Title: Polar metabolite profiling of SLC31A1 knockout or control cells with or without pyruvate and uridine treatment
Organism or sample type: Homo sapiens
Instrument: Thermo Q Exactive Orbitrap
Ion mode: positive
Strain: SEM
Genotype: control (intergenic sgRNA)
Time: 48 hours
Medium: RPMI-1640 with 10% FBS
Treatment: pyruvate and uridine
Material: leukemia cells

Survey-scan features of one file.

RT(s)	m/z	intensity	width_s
146	167.138	8.7e4	30
146	330.053	8.5e4	49
146	210.013	7.5e4	17
146	221.055	6.7e4	33
146	413.125	6.5e4	14
146	220.108	4.4e4	18
147	167.089	2.2e5	24
147	167.087	2.0e5	12
147	169.085	1.4e5	35
147	172.097	1.1e5	40
147	234.077	1.0e5	42
147	181.026	9.6e4	29
147	167.091	8.4e4	17
147	148.062	8.0e4	48
147	181.097	8.0e4	42
147	153.091	7.3e4	14
147	176.082	6.0e4	14
147	173.128	5.4e4	17
149	167.024	1.1e5	27
149	148.087	1.0e5	43
149	221.092	5.4e4	15
149	433.030	4.9e4	15
150	216.123	3.9e5	38
150	199.096	3.4e5	38
150	120.065	3.1e5	75
150	283.029	2.6e5	35
150	294.054	1.7e5	24
150	355.171	1.1e5	23
150	341.140	1.1e5	17
150	425.073	7.8e4	23
150	341.169	6.6e4	27
152	347.079	3.6e5	32
152	136.063	3.2e5	32
152	120.068	3.1e5	17
152	355.112	2.4e5	37
152	168.079	2.3e5	27
152	169.133	2.3e5	37
152	376.058	1.4e5	36
152	432.038	1.2e5	35
152	211.045	1.1e5	35
152	478.090	8.9e4	49
152	249.087	7.1e4	40
152	420.317	5.7e4	23
152	238.118	5.5e4	42
153	388.056	2.4e5	29
153	167.075	2.1e5	14
153	332.330	1.3e5	43
153	421.134	8.9e4	45
153	761.985	6.8e4	15
153	905.588	6.2e4	11
153	165.048	4.1e4	11
155	133.086	1.0e5	39
155	184.133	6.5e4	15
155	222.076	5.9e4	9
155	237.196	4.6e4	14
156	124.076	7.9e4	40
156	197.044	7.1e4	27
156	79.029	4.4e4	15
158	130.086	2.0e5	43
158	89.059	8.7e4	46
158	155.118	6.8e4	22
158	316.125	5.9e4	12
159	299.086	1.5e5	39
159	188.055	1.3e5	36
159	152.100	7.7e4	30
159	268.960	7.3e4	30
159	132.102	6.7e4	21
159	870.987	6.2e4	9
159	167.106	4.8e4	8
161	209.092	9.1e4	75
161	265.070	7.4e4	9
162	214.090	2.5e5	114
162	166.088	1.7e5	30
162	266.113	1.7e5	61
162	152.082	1.3e5	24
162	283.092	1.1e5	36
162	341.042	9.0e4	52
162	111.092	8.7e4	60
162	199.071	6.4e4	39
162	348.083	5.9e4	14
162	309.107	5.7e4	18
162	155.045	5.5e4	36
162	351.165	5.4e4	18
162	206.138	5.4e4	17
162	125.107	4.8e4	12
164	196.060	2.9e5	40
164	298.096	2.2e5	27
164	166.103	1.8e5	43
164	212.055	1.8e5	52
164	182.092	1.4e5	48
164	194.117	1.2e5	100
164	151.050	1.2e5	48
164	339.081	8.2e4	31
164	194.045	6.6e4	46
164	799.633	5.3e4	6
165	111.055	2.8e5	64
165	128.051	2.6e5	12
165	208.154	2.0e5	27
165	278.113	1.9e5	36
165	167.075	1.8e5	21
165	74.060	1.3e5	18
165	355.062	9.9e4	47
165	118.050	9.4e4	27
165	371.107	9.1e4	33
165	157.170	8.7e4	55
165	227.066	8.0e4	39
165	185.128	7.4e4	31
165	225.087	7.2e4	55
165	138.074	6.9e4	9
165	128.143	6.5e4	70
165	444.378	6.0e4	26
165	233.914	6.0e4	9
165	127.055	5.8e4	9
167	134.081	3.1e5	19
167	197.092	2.3e5	49
167	524.096	1.3e5	37
167	213.123	9.3e4	48
167	228.086	8.5e4	45
168	167.094	3.5e5	39
168	304.299	3.5e5	39
168	162.102	2.9e5	27
168	475.073	1.0e5	21
168	281.112	1.0e5	30
168	194.085	6.2e4	55
168	450.095	5.4e4	20
168	233.092	5.3e4	19
170	268.129	2.5e5	42
170	103.058	1.2e5	16
170	216.050	1.1e5	24
170	349.109	7.3e4	24
170	103.955	7.0e4	24
170	266.075	5.9e4	12
170	160.060	4.8e4	10
171	271.092	3.0e5	31
171	166.090	2.5e5	30
171	170.117	2.2e5	34
171	273.060	1.7e5	21
171	295.091	1.3e5	61
171	166.154	1.1e5	37
171	500.195	8.5e4	7
171	248.077	6.3e4	10
171	761.985	6.2e4	16
171	142.086	6.0e4	18
171	87.399	5.8e4	13
171	365.092	5.1e4	15
171	391.073	4.5e4	19
173	340.112	2.8e5	39
173	554.104	1.6e5	42
173	202.180	1.4e5	33
173	141.055	1.4e5	19
173	278.074	1.3e5	21
173	419.015	8.8e4	31
173	369.091	7.3e4	55
173	172.116	7.1e4	60
174	280.128	1.0e5	30
174	171.065	7.5e4	25
174	160.097	5.8e4	12
174	721.501	5.6e4	9
176	498.879	2.1e5	28
176	296.123	1.3e5	52
176	128.071	1.1e5	50
176	305.302	9.2e4	49
176	90.055	7.6e4	37
176	221.092	7.2e4	15
176	161.165	6.2e4	22
176	240.080	5.7e4	13
176	291.090	4.6e4	9
177	104.070	3.7e5	72
177	192.086	2.4e5	18
177	185.044	1.5e5	27
177	215.139	1.2e5	31
177	188.128	1.1e5	34
177	194.092	7.0e4	65
179	170.092	1.2e5	25
179	644.063	8.5e4	18
180	910.844	2.9e5	18
180	166.105	2.4e5	37
180	184.084	1.7e5	22
180	626.009	1.5e5	19
180	255.108	8.3e4	19
180	228.098	7.8e4	30
180	472.914	6.7e4	13
180	237.087	6.6e4	28
180	258.097	6.4e4	31
180	114.055	6.0e4	34
182	170.045	2.3e5	51
182	218.102	1.9e5	33
182	253.082	1.6e5	34
182	267.097	1.3e5	54
182	243.112	1.2e5	16
182	906.892	1.1e5	24
182	460.070	8.6e4	10
182	289.102	8.2e4	31
182	285.107	7.5e4	30
182	101.060	5.1e4	68
182	123.080	4.5e4	10
183	211.071	2.0e5	52
183	269.113	1.9e5	61
183	158.081	1.3e5	61
183	166.040	1.1e5	39
